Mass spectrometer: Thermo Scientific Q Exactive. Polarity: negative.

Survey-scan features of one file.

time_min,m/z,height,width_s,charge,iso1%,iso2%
17.23,932.025,8.7e5,7,-,-,-
17.23,674.037,8.5e5,5,-,-,-
17.23,955.986,8.1e5,2,1,20,-
17.23,874.485,7.7e5,9,-,-,-
17.23,389.005,6.7e5,16,-,-,-
17.23,903.505,5.4e5,10,-,-,-
17.24,389.031,3.7e6,23,-,-,-
17.25,986.009,1.0e6,13,-,-,-
17.26,880.045,9.5e5,11,-,-,-
17.26,141.072,8.7e6,5,-,-,-
17.26,586.974,2.1e6,23,-,-,-
17.26,428.022,2.1e6,26,-,-,-
17.26,222.914,1.7e6,9,-,-,-
17.26,731.012,9.1e5,6,-,-,-
17.26,83.025,8.5e5,2,-,-,-
17.26,305.199,7.3e5,5,-,-,-
17.26,224.015,6.4e5,16,-,-,-
17.26,997.488,5.1e5,2,-,-,-
17.27,364.960,2.8e6,38,1,11,-
17.27,739.500,1.2e6,14,-,-,-
17.27,142.012,1.0e6,10,-,-,-
17.27,647.972,5.8e5,5,-,-,-
17.27,142.996,5.7e6,3,-,-,-
17.27,411.991,1.6e6,33,-,-,-
17.27,306.018,1.4e6,28,-,-,-
17.27,754.974,9.2e5,5,-,-,-
17.28,803.961,8.8e5,17,-,-,-
17.28,623.983,6.7e5,3,-,-,-
17.28,127.997,2.2e6,34,-,-,-
17.28,672.970,1.0e6,5,1,24,-
17.28,387.265,5.9e5,5,-,-,-
17.28,664.983,5.6e5,6,-,-,-
17.28,705.985,5.4e5,3,-,-,-
17.29,485.003,3.6e6,29,-,-,-
17.29,567.006,2.2e6,7,1,15,-
17.29,223.124,1.3e6,6,-,-,-
17.29,649.009,1.2e6,27,-,-,-
17.29,305.190,1.1e6,5,-,-,-
17.29,82.003,7.6e5,5,-,-,-
17.29,721.959,6.2e5,4,-,-,-
